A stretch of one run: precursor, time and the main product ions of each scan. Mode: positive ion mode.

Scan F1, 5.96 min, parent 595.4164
169.1357 271, 183.1511 216, 187.1440 60, 197.1298 856, 198.1320 111, 201.1613 365, 202.1634 52, 211.1451 389, 212.1561 66, 269.1832 48, 270.1458 236, 271.1465 54, 296.1967 76, 310.2113 1000, 311.2140 156, 324.2273 229, 367.2661 64, 369.2090 69, 383.2246 63, 395.2634 297, 396.2658 98, 409.2752 59

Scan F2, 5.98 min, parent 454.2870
101.0754 92, 128.0750 76, 155.0129 49, 239.2384 50, 256.1299 251, 257.1152 51, 282.2773 190, 313.2725 1000, 314.2762 221

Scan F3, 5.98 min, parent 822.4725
128.0738 58, 256.1289 1000, 257.1167 225, 271.1278 68, 284.1605 60, 327.2027 41, 341.2161 76, 369.2118 905, 370.2019 267, 371.2057 40, 454.2643 472, 455.2592 181, 456.2599 40

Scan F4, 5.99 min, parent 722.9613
201.1602 64, 211.1452 74, 215.1764 174, 256.1294 629, 257.1296 86, 270.1444 69, 271.1296 130, 284.1599 154, 324.2274 240, 325.2303 53, 341.2180 78, 369.2123 1000, 370.2103 245, 383.2276 108, 384.2129 89, 409.2798 409, 410.2837 101, 454.2653 579, 455.2609 180, 469.2665 85, 692.4318 115, 693.4368 47

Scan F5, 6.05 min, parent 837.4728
142.0891 105, 271.1285 1000, 272.1320 133, 284.1600 137, 328.1860 40, 356.2163 133, 369.2117 177, 370.2038 50, 384.2114 944, 385.2144 184, 469.2641 695, 470.2671 167

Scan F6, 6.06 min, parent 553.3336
101.0766 117, 128.0742 130, 214.1559 54, 242.1501 45, 256.1291 1000, 257.1319 139, 341.2173 47, 369.2107 215, 370.2144 46

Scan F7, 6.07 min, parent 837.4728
142.0894 104, 257.1144 55, 266.1497 44, 270.1447 55, 271.1291 1000, 272.1317 137, 284.1606 130, 356.2173 132, 369.2128 165, 370.2006 60, 383.2284 57, 384.2120 891, 385.2146 170, 455.2487 40, 469.2647 593, 470.2672 149

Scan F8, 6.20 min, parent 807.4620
128.0740 75, 169.0999 49, 257.1130 1000, 258.1166 123, 268.1656 193, 270.1439 48, 271.1292 97, 342.2010 183, 353.2172 166, 369.2130 59, 370.1961 978, 371.1996 207, 384.2112 51, 455.2486 599, 456.2510 144, 469.2649 43

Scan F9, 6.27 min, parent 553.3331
101.0763 168, 128.0741 140, 214.1559 72, 242.1511 46, 256.1288 1000, 257.1322 138, 341.2172 61, 369.2115 227, 370.2158 45, 468.2799 43

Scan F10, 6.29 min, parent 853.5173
256.1288 304, 296.1965 346, 355.1961 757, 356.1980 152, 381.2491 513, 383.2279 164, 384.2132 278, 440.2489 876, 441.2511 259, 442.2599 147, 454.2656 280, 469.2641 419, 509.3078 257, 612.4059 1000, 613.4101 342, 626.4241 373, 627.4251 145, 653.3613 509, 654.3648 240, 724.3994 290, 809.4509 436, 810.4509 143

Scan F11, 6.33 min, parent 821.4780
142.0894 111, 169.0989 53, 257.1133 95, 268.1659 172, 270.1447 57, 271.1287 1000, 272.1320 115, 353.2180 145, 356.2173 125, 370.1959 99, 383.2286 43, 384.2120 792, 385.2145 148, 455.2508 58, 469.2646 486, 470.2674 129

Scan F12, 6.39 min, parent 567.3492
101.0760 139, 114.0960 104, 142.0885 231, 214.1561 142, 242.1504 122, 256.1293 341, 270.1443 1000, 271.1476 140, 341.2163 44, 369.2118 88, 383.2269 239, 384.2323 44, 482.2964 42

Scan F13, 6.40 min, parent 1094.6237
256.1292 143, 355.1971 366, 356.1985 89, 370.2073 56, 440.2499 1000, 441.2524 224, 568.3091 176, 569.3133 63, 653.3655 868, 654.3647 263, 655.3759 81, 724.3992 400, 725.4053 198, 726.4135 46, 809.4556 447, 810.4556 198, 811.4570 44, 896.4884 85, 897.4978 63, 991.5659 64, 1094.6266 91

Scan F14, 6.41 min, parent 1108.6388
256.1299 192, 355.1968 600, 356.2012 78, 440.2491 934, 441.2526 210, 454.2653 521, 455.2664 125, 568.3076 179, 569.3110 66, 582.3231 67, 667.3774 1000, 668.3802 321, 669.3865 64, 738.4158 505, 739.4162 183, 740.4167 65, 823.4672 665, 824.4691 306, 825.4756 56, 910.5054 114, 1005.5793 105, 1108.6375 167

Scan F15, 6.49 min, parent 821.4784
142.0889 114, 169.0989 59, 257.1124 41, 268.1651 173, 271.1283 1000, 272.1317 135, 353.2174 143, 356.2167 124, 384.2114 780, 385.2151 156, 469.2643 491, 470.2678 123

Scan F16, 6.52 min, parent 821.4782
142.0899 126, 169.0997 67, 257.1138 135, 268.1666 161, 271.1288 1000, 272.1316 141, 353.2166 121, 356.2174 108, 370.1970 97, 384.2117 707, 385.2152 146, 455.2469 55, 469.2649 438, 470.2683 92

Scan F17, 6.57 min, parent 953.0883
270.1441 48, 282.1806 96, 355.1977 159, 374.2390 54, 395.2639 66, 440.2485 321, 441.2519 76, 523.3230 68, 651.3850 45, 653.3618 209, 654.3693 88, 738.4153 324, 739.4176 140, 768.4998 1000, 769.5001 431, 770.5026 105, 851.4983 114, 852.5076 58, 938.5352 41

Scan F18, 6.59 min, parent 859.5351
256.1292 201, 296.1963 202, 355.1972 454, 356.1992 84, 381.2489 333, 426.2705 195, 440.2490 684, 441.2529 164, 454.2655 230, 509.3075 200, 568.3094 140, 612.4090 153, 626.4241 1000, 627.4268 349, 628.4287 77, 650.4240 112, 667.3783 651, 668.3818 222, 738.4163 210, 739.4190 84, 823.4694 272, 824.4727 117

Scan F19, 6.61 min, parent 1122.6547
256.1296 107, 341.1817 213, 355.1967 219, 369.2111 113, 454.2651 1000, 455.2668 234, 468.2817 131, 582.3217 166, 583.3276 61, 667.3776 306, 668.3811 100, 681.3936 551, 682.3975 245, 683.3979 53, 752.4308 557, 753.4335 239, 754.4319 50, 837.4832 529, 838.4894 250, 839.4890 79, 924.5209 93, 1122.6566 107

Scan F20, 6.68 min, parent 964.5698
270.1441 65, 355.1971 165, 356.2007 47, 440.2490 304, 441.2514 71, 568.3081 56, 653.3594 208, 654.3634 78, 738.4128 319, 739.4172 110, 769.4854 165, 770.4845 74, 791.4646 1000, 792.4684 442, 793.4761 101, 851.5012 119, 938.5375 54

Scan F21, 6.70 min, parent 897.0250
270.1467 11, 296.1955 14, 369.2104 24, 413.2348 15, 454.2655 46, 455.2658 15, 468.2809 9, 512.3051 17, 513.3109 9, 626.4220 12, 648.4045 59, 649.4095 21, 681.3934 29, 682.3973 18, 752.4288 10, 837.4853 19, 838.4926 9, 893.5104 58, 894.0117 40, 894.5170 44, 895.0141 19, 897.0239 1000

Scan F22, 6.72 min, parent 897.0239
270.1419 29, 296.1969 34, 355.1986 24, 369.2127 68, 370.2159 23, 413.2415 24, 454.2660 66, 468.2789 65, 512.3048 44, 626.4327 38, 634.3848 29, 648.4042 121, 649.4114 63, 664.3818 25, 681.3914 76, 682.3917 53, 725.4244 23, 752.4342 43, 893.5219 57, 894.0233 54, 894.5161 61, 897.0261 1000

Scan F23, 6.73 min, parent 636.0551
169.1342 148, 197.1278 268, 199.1083 833, 214.1188 160, 229.1911 354, 242.1504 124, 258.1091 127, 270.1446 1000, 271.1490 182, 282.1811 862, 283.1807 177, 299.1712 449, 324.2261 379, 327.2022 216, 355.1988 896, 356.1961 120, 357.2120 122, 384.2267 202, 395.2641 235, 409.2790 480, 440.2479 399, 566.3306 132

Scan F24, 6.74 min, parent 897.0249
270.1460 40, 296.1967 38, 369.2129 61, 381.2465 36, 454.2638 28, 468.2814 87, 469.2811 44, 498.2917 29, 512.3024 26, 531.2932 36, 626.4293 32, 634.3881 78, 635.3904 27, 648.4046 79, 681.3940 51, 695.4070 35, 837.4747 32, 893.5116 64, 894.0172 62, 894.5156 46, 895.0159 28, 897.0261 1000

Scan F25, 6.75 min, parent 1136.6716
270.1454 120, 355.1973 166, 369.2118 346, 370.2153 83, 440.2505 227, 441.2516 70, 468.2803 1000, 469.2842 253, 596.3433 134, 653.3616 146, 681.3940 75, 695.4109 532, 696.4140 223, 738.4155 162, 739.4168 69, 766.4504 273, 767.4541 107, 851.5037 339, 852.5079 141, 853.5163 50, 938.5455 67, 1136.6642 87

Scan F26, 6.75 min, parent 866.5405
184.0751 170, 256.1315 340, 270.1446 168, 296.1990 387, 355.1962 745, 369.2131 372, 381.2485 751, 426.2739 206, 440.2510 559, 454.2653 951, 455.2700 229, 468.2803 302, 509.3069 305, 612.4097 403, 624.4034 176, 626.4252 1000, 627.4282 388, 667.3807 522, 668.3782 229, 681.3962 492, 738.4297 159, 823.4652 165

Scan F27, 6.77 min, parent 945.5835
270.1461 54, 282.1818 111, 355.1974 252, 356.2006 54, 383.2672 48, 395.2643 113, 440.2488 330, 441.2557 95, 524.3079 93, 652.3690 75, 653.3616 263, 654.3659 91, 738.4133 333, 739.4150 99, 752.4527 51, 769.4826 1000, 770.4862 473, 771.4871 112, 851.4959 83, 852.5085 54, 922.5357 98, 923.5432 67

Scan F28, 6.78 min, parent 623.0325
183.1504 139, 211.1459 317, 289.9462 60, 296.1957 509, 324.2260 95, 331.9535 105, 351.9603 91, 353.9540 48, 373.9620 45, 381.2488 189, 393.9694 207, 395.9633 47, 413.9757 137, 415.9718 145, 455.9869 202, 457.9871 61, 475.9925 195, 477.9881 343, 540.0050 963, 541.0082 115, 558.0170 281, 623.0321 1000

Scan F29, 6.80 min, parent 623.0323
183.1530 76, 211.1444 224, 289.9439 49, 290.9280 45, 296.1965 332, 324.2267 70, 331.9519 98, 351.9588 88, 353.9544 56, 381.2485 112, 393.9701 211, 413.9745 121, 415.9713 142, 455.9875 180, 457.9778 60, 475.9928 229, 477.9889 369, 478.9821 48, 540.0046 1000, 541.0095 120, 558.0162 336, 623.0328 908

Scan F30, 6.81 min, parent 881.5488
184.0738 156, 256.1284 254, 270.1456 152, 296.1962 281, 355.1969 260, 369.2123 514, 370.2166 123, 381.2483 364, 382.2552 129, 442.2651 147, 454.2637 395, 468.2806 1000, 469.2820 231, 509.3084 198, 626.4237 847, 627.4265 308, 648.4056 272, 681.3947 178, 695.4099 406, 696.4138 197, 766.4455 159, 851.5032 181

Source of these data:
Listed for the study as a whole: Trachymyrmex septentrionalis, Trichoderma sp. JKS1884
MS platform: maXis
Material: fungus garden
Treatment: Trichoderma sp. JKS1884
Time: day 4
Extract: dichloromethane:methanol 2:1
Data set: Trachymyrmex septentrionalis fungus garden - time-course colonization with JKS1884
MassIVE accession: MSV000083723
